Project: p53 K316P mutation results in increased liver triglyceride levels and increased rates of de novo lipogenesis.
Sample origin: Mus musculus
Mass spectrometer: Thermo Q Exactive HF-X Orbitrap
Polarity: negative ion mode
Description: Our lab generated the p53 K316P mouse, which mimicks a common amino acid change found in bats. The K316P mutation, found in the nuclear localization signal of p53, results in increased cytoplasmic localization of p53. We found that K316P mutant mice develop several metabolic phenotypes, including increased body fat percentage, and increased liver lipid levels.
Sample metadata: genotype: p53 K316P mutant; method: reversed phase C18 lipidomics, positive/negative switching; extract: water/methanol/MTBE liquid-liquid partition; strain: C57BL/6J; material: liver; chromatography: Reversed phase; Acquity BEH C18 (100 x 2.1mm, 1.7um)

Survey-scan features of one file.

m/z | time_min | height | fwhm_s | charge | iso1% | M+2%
228.9458 | 6.33 | 7.8e4 | 17 | - | - | -
863.5280 | 6.35 | 3.8e5 | 33 | - | - | -
1075.0741 | 6.35 | 1.6e5 | 22 | - | - | -
464.9983 | 6.35 | 1.2e5 | 21 | - | - | -
485.0050 | 6.35 | 9.8e4 | 13 | - | - | -
220.9841 | 6.35 | 9.0e4 | 9 | - | - | -
862.5824 | 6.37 | 3.0e5 | 11 | - | - | -
218.7580 | 6.37 | 9.1e4 | 9 | - | - | -
305.0030 | 6.37 | 8.6e4 | 12 | - | - | -
242.9864 | 6.39 | 1.7e5 | 60 | - | - | -
863.6017 | 6.39 | 1.4e5 | 14 | - | - | -
401.0041 | 6.39 | 1.4e5 | 18 | - | - | -
447.0078 | 6.39 | 1.3e5 | 11 | - | - | -
439.0015 | 6.39 | 9.5e4 | 11 | - | - | -
337.0095 | 6.39 | 7.4e4 | 18 | - | - | -
864.5344 | 6.41 | 1.6e5 | 37 | - | - | -
268.9855 | 6.41 | 8.7e4 | 16 | - | - | -
298.9930 | 6.41 | 7.4e4 | 5 | - | - | -
375.0068 | 6.44 | 9.6e4 | 10 | - | - | -
379.0004 | 6.44 | 9.4e4 | 15 | - | - | -
451.0192 | 6.44 | 9.2e4 | 17 | - | - | -
455.0141 | 6.44 | 9.2e4 | 9 | - | - | -
458.9889 | 6.44 | 8.3e4 | 11 | - | - | -
415.0201 | 6.44 | 7.5e4 | 10 | - | - | -
326.9886 | 6.46 | 1.0e5 | 16 | - | - | -
862.6288 | 6.48 | 2.9e5 | 20 | 1 | 40 | -
405.0160 | 6.48 | 8.7e4 | 13 | - | - | -
382.9952 | 6.48 | 8.4e4 | 7 | - | - | -
296.9972 | 6.49 | 1.1e5 | 17 | - | - | -
403.0014 | 6.49 | 9.3e4 | 15 | - | - | -
428.9973 | 6.49 | 8.9e4 | 9 | - | - | -
467.3206 | 6.51 | 2.2e5 | 14 | - | - | -
250.9947 | 6.51 | 7.7e4 | 22 | - | - | -
218.7524 | 6.54 | 1.9e5 | 30 | - | - | -
260.0207 | 6.54 | 1.1e5 | 7 | - | - | -
336.9911 | 6.56 | 9.7e4 | 39 | - | - | -
276.9911 | 6.56 | 9.0e4 | 20 | - | - | -
762.5360 | 6.58 | 6.4e5 | 23 | - | - | -
804.5077 | 6.58 | 2.6e5 | 7 | 1 | 51 | -
1216.8307 | 6.58 | 1.7e5 | 24 | - | - | -
1765.9494 | 6.58 | 1.6e5 | 44 | - | - | -
300.9916 | 6.58 | 1.3e5 | 48 | - | - | -
332.9978 | 6.58 | 1.3e5 | 8 | - | - | -
415.0015 | 6.58 | 1.2e5 | 11 | - | - | -
350.9884 | 6.58 | 1.1e5 | 9 | - | - | -
204.9890 | 6.58 | 1.1e5 | 15 | - | - | -
418.9945 | 6.58 | 1.1e5 | 37 | - | - | -
330.9999 | 6.58 | 8.8e4 | 13 | - | - | -
368.9975 | 6.58 | 8.3e4 | 11 | - | - | -
399.0065 | 6.58 | 8.3e4 | 11 | - | - | -
653.4647 | 6.60 | 2.4e5 | 13 | 1 | 44 | -
314.9873 | 6.60 | 1.5e5 | 19 | - | - | -
449.0046 | 6.60 | 1.1e5 | 6 | - | - | -
246.9999 | 6.60 | 8.6e4 | 17 | - | - | -
425.0034 | 6.60 | 8.1e4 | 10 | - | - | -
893.0420 | 6.63 | 1.7e5 | 98 | - | - | -
218.7469 | 6.63 | 1.3e5 | 13 | - | - | -
420.9910 | 6.63 | 6.9e4 | 15 | - | - | -
915.5998 | 6.65 | 1.5e5 | 7 | - | - | -
320.9971 | 6.65 | 8.6e4 | 13 | - | - | -
372.9912 | 6.69 | 8.8e4 | 8 | - | - | -
499.0208 | 6.69 | 8.3e4 | 19 | - | - | -
356.9979 | 6.71 | 1.2e5 | 27 | - | - | -
322.9936 | 6.71 | 9.5e4 | 25 | - | - | -
862.5852 | 6.74 | 3.3e5 | 21 | 1 | 44 | -
580.3398 | 6.76 | 1.0e6 | 10 | 1 | 40 | -
763.5399 | 6.76 | 2.8e5 | 26 | - | - | -
340.2035 | 6.76 | 1.4e5 | 86 | - | - | -
512.9981 | 6.76 | 1.2e5 | 9 | - | - | -
505.0113 | 6.76 | 1.2e5 | 33 | - | - | -
284.0201 | 6.76 | 1.1e5 | 19 | - | - | -
380.9973 | 6.76 | 1.0e5 | 26 | - | - | -
425.2584 | 6.76 | 8.5e4 | 9 | - | - | -
803.5327 | 6.78 | 2.5e5 | 12 | - | - | -
839.4889 | 6.80 | 7.3e5 | 9 | 1 | 59 | 25
437.0038 | 6.80 | 1.1e5 | 21 | - | - | -
360.9920 | 6.80 | 9.0e4 | 11 | - | - | -
1091.7543 | 6.82 | 2.2e5 | 137 | - | - | -
413.0040 | 6.82 | 1.2e5 | 13 | - | - | -
423.0073 | 6.82 | 1.2e5 | 37 | - | - | -
302.0308 | 6.82 | 1.2e5 | 27 | - | - | -
376.9855 | 6.82 | 1.1e5 | 8 | - | - | -
405.0168 | 6.82 | 9.3e4 | 17 | - | - | -
864.5403 | 6.85 | 1.7e5 | 7 | - | - | -
863.6235 | 6.85 | 1.1e5 | 9 | - | - | -
415.0010 | 6.85 | 9.9e4 | 13 | - | - | -
236.9957 | 6.85 | 9.8e4 | 17 | - | - | -
385.0106 | 6.85 | 9.3e4 | 6 | - | - | -
449.0235 | 6.85 | 8.4e4 | 15 | - | - | -
492.3461 | 6.87 | 1.4e5 | 11 | - | - | -
1217.8311 | 6.87 | 1.4e5 | 8 | - | - | -
481.0100 | 6.87 | 1.1e5 | 15 | - | - | -
282.9814 | 6.87 | 1.1e5 | 13 | - | - | -
463.0018 | 6.87 | 9.0e4 | 12 | - | - | -
247.0000 | 6.87 | 9.0e4 | 12 | - | - | -
319.0003 | 6.87 | 6.5e4 | 11 | - | - | -
467.0134 | 6.89 | 1.1e5 | 8 | - | - | -
363.0066 | 6.89 | 1.1e5 | 42 | - | - | -
242.9863 | 6.91 | 1.9e5 | 43 | - | - | -
435.0073 | 6.91 | 1.2e5 | 20 | - | - | -
555.0079 | 6.91 | 1.1e5 | 12 | - | - | -
1466.9695 | 6.91 | 9.4e4 | 8 | - | - | -
861.6236 | 6.91 | 8.8e4 | 9 | - | - | -
498.0425 | 6.91 | 8.7e4 | 12 | - | - | -
866.5569 | 6.94 | 2.4e5 | 16 | - | - | -
346.1774 | 6.94 | 2.1e5 | 7 | - | - | -
346.9940 | 6.94 | 8.6e4 | 15 | - | - | -
340.9842 | 6.94 | 8.5e4 | 20 | - | - | -
815.4886 | 6.96 | 9.9e5 | 12 | 1 | 60 | 16
493.3360 | 6.96 | 5.8e5 | 11 | 1 | 31 | -
256.0252 | 6.96 | 3.9e5 | 437 | - | - | -
1185.8344 | 6.96 | 1.0e5 | 11 | - | - | -
355.0005 | 6.96 | 6.8e4 | 11 | - | - | -
372.9906 | 6.98 | 8.3e4 | 9 | - | - | -
500.0419 | 7.00 | 7.9e4 | 17 | - | - | -
305.0027 | 7.00 | 7.2e4 | 19 | - | - | -
494.3621 | 7.02 | 2.7e5 | 8 | - | - | -
454.0368 | 7.02 | 1.3e5 | 12 | - | - | -
368.9976 | 7.02 | 9.0e4 | 25 | - | - | -
1265.9804 | 7.05 | 1.5e5 | 35 | - | - | -
487.0200 | 7.05 | 1.3e5 | 19 | - | - | -
373.0105 | 7.05 | 1.1e5 | 31 | - | - | -
318.9821 | 7.05 | 1.1e5 | 22 | - | - | -
302.9875 | 7.05 | 9.3e4 | 15 | - | - | -
374.9882 | 7.05 | 7.5e4 | 7 | - | - | -
758.5364 | 7.07 | 1.5e5 | 10 | - | - | -
455.0139 | 7.07 | 1.0e5 | 36 | - | - | -
268.9854 | 7.07 | 9.0e4 | 8 | - | - | -
818.5571 | 7.09 | 4.1e5 | 11 | 1 | 52 | -
750.5360 | 7.12 | 2.2e5 | 10 | - | - | -
863.6112 | 7.12 | 1.4e5 | 17 | - | - | -
228.9892 | 7.12 | 1.2e5 | 10 | - | - | -
408.9925 | 7.12 | 8.1e4 | 23 | - | - | -
816.5387 | 7.14 | 1.8e5 | 10 | - | - | -
451.0012 | 7.14 | 1.3e5 | 42 | - | - | -
324.9909 | 7.14 | 9.9e4 | 14 | - | - | -
427.0019 | 7.14 | 8.3e4 | 11 | - | - | -
330.9999 | 7.14 | 7.4e4 | 7 | - | - | -
778.5041 | 7.16 | 2.1e5 | 17 | - | - | -
235.9260 | 7.16 | 1.8e5 | 14 | - | - | -
204.9890 | 7.19 | 1.5e5 | 35 | - | - | -
355.0000 | 7.19 | 1.1e5 | 18 | - | - | -
483.0080 | 7.19 | 1.0e5 | 14 | - | - | -
350.9879 | 7.19 | 8.5e4 | 7 | - | - | -
933.4912 | 7.21 | 1.1e6 | 11 | 1 | 53 | 18
1001.4792 | 7.21 | 4.1e5 | 6 | 1 | 45 | -
923.4618 | 7.21 | 2.7e5 | 10 | - | - | -
965.4268 | 7.21 | 2.6e5 | 10 | - | - | -
1069.4655 | 7.21 | 2.2e5 | 8 | - | - | -
950.4803 | 7.21 | 1.9e5 | 9 | - | - | -
264.9907 | 7.21 | 1.7e5 | 80 | - | - | -
501.0362 | 7.21 | 1.3e5 | 14 | - | - | -
860.5660 | 7.21 | 1.2e5 | 9 | - | - | -
306.9999 | 7.21 | 1.2e5 | 89 | - | - | -
296.9969 | 7.21 | 1.0e5 | 14 | - | - | -
405.0164 | 7.21 | 9.4e4 | 18 | - | - | -
218.7473 | 7.24 | 3.0e5 | 41 | - | - | -
842.5567 | 7.24 | 2.9e5 | 13 | 2 | 51 | -
314.9873 | 7.24 | 1.7e5 | 44 | - | - | -
246.9998 | 7.24 | 1.6e5 | 14 | - | - | -
420.9914 | 7.24 | 1.5e5 | 18 | - | - | -
425.2584 | 7.24 | 1.3e5 | 24 | - | - | -
250.9944 | 7.24 | 1.2e5 | 22 | - | - | -
396.9911 | 7.24 | 1.1e5 | 14 | - | - | -
409.1375 | 7.26 | 2.5e5 | 8 | - | - | -
341.0038 | 7.26 | 2.0e5 | 17 | - | - | -
447.0073 | 7.26 | 1.3e5 | 15 | - | - | -
423.0078 | 7.26 | 1.2e5 | 18 | - | - | -
356.9975 | 7.26 | 1.2e5 | 14 | - | - | -
425.0031 | 7.26 | 1.2e5 | 13 | - | - | -
297.2436 | 7.26 | 1.1e5 | 11 | - | - | -
697.4907 | 7.26 | 1.1e5 | 34 | - | - | -
382.9947 | 7.26 | 1.1e5 | 21 | - | - | -
863.5036 | 7.29 | 2.2e5 | 11 | - | - | -
332.9977 | 7.29 | 1.8e5 | 28 | - | - | -
401.0041 | 7.29 | 1.2e5 | 66 | - | - | -
418.9942 | 7.29 | 1.0e5 | 14 | - | - | -
320.9979 | 7.29 | 8.7e4 | 14 | - | - | -
673.3934 | 7.31 | 2.5e5 | 7 | - | - | -
766.6238 | 7.31 | 1.6e5 | 10 | - | - | -
372.9907 | 7.31 | 1.4e5 | 8 | - | - | -
308.9975 | 7.31 | 1.4e5 | 11 | - | - | -
1068.6167 | 7.31 | 1.3e5 | 7 | - | - | -
248.9960 | 7.31 | 1.1e5 | 26 | - | - | -
283.2645 | 7.33 | 3.5e5 | 10 | - | - | -
267.1439 | 7.33 | 1.5e5 | 20 | - | - | -
416.9973 | 7.33 | 1.1e5 | 21 | - | - | -
1185.8326 | 7.33 | 1.1e5 | 14 | - | - | -
361.0098 | 7.33 | 9.1e4 | 10 | - | - | -
452.9980 | 7.33 | 9.1e4 | 14 | - | - | -
564.4040 | 7.35 | 3.5e5 | 8 | 1 | 37 | -
844.5712 | 7.35 | 1.6e5 | 27 | - | - | -
437.0031 | 7.35 | 1.5e5 | 24 | - | - | -
411.1347 | 7.35 | 1.3e5 | 10 | - | - | -
413.0039 | 7.35 | 1.2e5 | 35 | - | - | -
471.0076 | 7.35 | 1.1e5 | 11 | - | - | -
380.9972 | 7.35 | 1.1e5 | 17 | - | - | -
451.0195 | 7.35 | 9.5e4 | 8 | - | - | -
767.4880 | 7.37 | 6.4e5 | 17 | 1 | 62 | -
624.4257 | 7.37 | 3.9e5 | 8 | 1 | 39 | -
